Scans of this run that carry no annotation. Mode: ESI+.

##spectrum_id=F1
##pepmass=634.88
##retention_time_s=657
# mass/charge	Relative intensity
226.95	100
362.93	56
430.91	23
227.95	17
294.94	13
631.57	11
275.24	8
75.96	8
295.16	8
107.09	8
END

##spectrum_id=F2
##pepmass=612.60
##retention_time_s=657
# mass/charge	Relative intensity
283.26	100
612.59	85
610.58	43
284.27	28
279.00	27
609.34	23
438.79	21
226.89	20
285.27	19
327.30	19
END

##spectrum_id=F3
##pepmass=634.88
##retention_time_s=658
# mass/charge	Relative intensity
226.95	100
158.97	11
634.57	9
350.31	7
382.28	7
224.24	6
225.56	6
283.26	6
311.34	6
320.34	6
END

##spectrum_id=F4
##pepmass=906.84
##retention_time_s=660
# mass/charge	Relative intensity
430.92	100
362.93	70
498.91	50
566.89	42
704.52	35
158.96	32
431.92	31
841.58	27
702.86	26
767.49	26
END

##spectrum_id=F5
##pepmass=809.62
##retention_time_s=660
# mass/charge	Relative intensity
809.61	100
184.07	97
226.95	81
251.09	64
806.59	41
483.31	39
188.60	37
498.88	37
146.98	36
302.31	36
END

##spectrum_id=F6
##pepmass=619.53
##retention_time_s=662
# mass/charge	Relative intensity
619.53	100
617.54	38
311.29	37
226.95	36
617.41	34
617.47	29
158.96	28
549.39	25
260.53	25
313.33	25
END

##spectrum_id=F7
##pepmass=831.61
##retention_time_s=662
# mass/charge	Relative intensity
831.59	100
184.07	74
766.48	60
767.48	48
430.92	30
423.26	29
489.88	29
123.08	28
155.13	28
359.25	28
END

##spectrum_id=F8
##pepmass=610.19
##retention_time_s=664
# mass/charge	Relative intensity
283.26	100
355.06	48
226.95	47
284.27	32
328.31	29
221.09	27
610.59	23
285.03	21
201.96	21
118.62	20
END

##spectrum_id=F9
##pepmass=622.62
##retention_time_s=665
# mass/charge	Relative intensity
622.61	100
338.34	48
620.59	34
226.95	28
312.30	26
340.35	24
311.30	22
490.46	16
622.41	16
585.37	15
END

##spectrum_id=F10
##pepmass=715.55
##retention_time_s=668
# mass/charge	Relative intensity
655.47	100
509.49	88
647.56	83
184.07	81
339.29	70
715.58	58
648.57	53
713.57	50
226.96	49
340.29	46
END

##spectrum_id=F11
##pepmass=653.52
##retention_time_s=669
# mass/charge	Relative intensity
653.50	100
226.95	57
447.91	23
120.99	17
246.11	17
395.29	17
216.93	15
557.49	15
433.32	15
583.48	15
END

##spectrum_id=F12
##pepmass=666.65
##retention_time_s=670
# mass/charge	Relative intensity
666.64	100
226.95	50
607.40	45
496.26	30
356.35	29
497.27	27
608.41	26
383.37	26
664.62	26
362.93	25
END

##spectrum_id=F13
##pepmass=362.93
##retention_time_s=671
# mass/charge	Relative intensity
158.96	100
70.83	62
63.51	50
76.27	44
361.26	40
161.01	37
248.14	37
161.11	36
321.17	34
226.94	33
END

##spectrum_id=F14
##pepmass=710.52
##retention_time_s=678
# mass/charge	Relative intensity
710.51	100
226.95	53
120.97	39
607.40	38
667.47	36
293.28	36
663.46	34
164.01	32
647.58	32
569.50	32
END

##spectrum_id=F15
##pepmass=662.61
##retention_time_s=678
# mass/charge	Relative intensity
662.60	100
311.29	68
660.60	60
551.32	44
660.63	37
347.31	34
90.98	32
183.12	31
299.26	29
158.97	28
END

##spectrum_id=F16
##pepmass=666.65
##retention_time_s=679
# mass/charge	Relative intensity
666.64	100
382.36	48
226.95	35
664.62	29
311.29	29
664.46	27
116.93	22
666.37	22
369.22	21
447.27	21
END

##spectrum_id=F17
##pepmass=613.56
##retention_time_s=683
# mass/charge	Relative intensity
613.49	100
283.26	90
613.55	68
226.95	58
312.33	46
613.40	42
103.67	41
226.96	41
545.50	41
284.26	38
END

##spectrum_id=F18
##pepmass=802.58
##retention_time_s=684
# mass/charge	Relative intensity
802.57	100
802.63	54
800.65	46
226.95	45
184.08	44
742.52	43
800.56	43
362.92	38
800.61	33
75.76	33
END

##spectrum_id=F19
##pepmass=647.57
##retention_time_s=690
# mass/charge	Relative intensity
647.56	100
242.93	45
644.61	43
338.33	36
254.95	34
647.42	34
276.96	28
226.95	26
644.52	26
247.95	26
END

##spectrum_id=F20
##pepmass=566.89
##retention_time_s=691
# mass/charge	Relative intensity
226.95	100
158.96	29
284.29	12
311.29	11
565.32	10
533.33	9
108.02	8
191.18	8
226.99	8
311.35	8
END

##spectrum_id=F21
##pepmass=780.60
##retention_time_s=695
# mass/charge	Relative intensity
184.07	100
430.91	25
780.59	20
185.08	18
527.34	18
362.92	17
648.56	16
226.95	15
105.09	15
49.52	14
END

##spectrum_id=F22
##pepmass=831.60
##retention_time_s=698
# mass/charge	Relative intensity
831.59	100
184.07	35
764.56	21
500.36	19
226.95	19
420.89	15
766.48	14
829.51	14
763.57	13
498.89	13
END

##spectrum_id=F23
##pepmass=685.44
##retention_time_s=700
# mass/charge	Relative intensity
311.26	100
685.43	85
619.53	29
620.54	24
685.65	22
325.27	21
547.50	19
312.26	17
682.51	17
683.43	15
END

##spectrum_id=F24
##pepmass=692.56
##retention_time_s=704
# mass/charge	Relative intensity
184.07	100
689.15	50
226.95	42
352.89	31
158.96	30
422.88	27
160.04	27
366.90	25
690.16	23
689.63	22
END

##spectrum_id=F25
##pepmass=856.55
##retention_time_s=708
# mass/charge	Relative intensity
788.55	100
789.56	39
790.57	39
791.56	36
226.95	29
447.90	23
446.88	23
430.90	22
816.32	18
729.48	17
END

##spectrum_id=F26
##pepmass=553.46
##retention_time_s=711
# mass/charge	Relative intensity
553.45	100
550.63	25
551.64	19
266.22	16
137.14	15
311.29	14
547.16	14
551.36	14
348.08	13
226.96	13
END

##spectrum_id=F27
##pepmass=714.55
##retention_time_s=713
# mass/charge	Relative intensity
226.95	100
184.07	61
339.29	48
337.27	46
711.70	40
656.47	38
293.28	38
509.49	37
655.47	37
164.01	37
END

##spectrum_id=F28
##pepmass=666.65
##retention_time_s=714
# mass/charge	Relative intensity
666.64	100
666.46	95
226.95	84
311.29	55
158.96	51
666.53	43
312.30	42
159.59	35
606.22	33
311.33	33
END

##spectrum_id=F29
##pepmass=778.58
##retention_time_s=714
# mass/charge	Relative intensity
184.07	100
226.95	37
294.94	26
185.08	17
86.10	17
520.28	15
53.65	15
158.96	15
712.51	15
196.07	14
END

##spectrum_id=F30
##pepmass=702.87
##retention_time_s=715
# mass/charge	Relative intensity
226.95	100
362.92	28
294.93	25
158.96	17
430.91	14
633.56	11
563.53	10
96.20	8
83.66	8
498.90	8
END

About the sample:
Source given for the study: Bryozoan and Tunicates
Instrument: maXis
Preparation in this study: Invertebrate extracts analysed by UPLC-MS/MS on a maXis instrument.
Study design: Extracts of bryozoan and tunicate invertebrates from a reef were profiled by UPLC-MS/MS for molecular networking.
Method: UPLC-MS/MS, maXis
Material: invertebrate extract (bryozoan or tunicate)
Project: Moorea Reef Invertebrate Interactions UPLC MS/MS
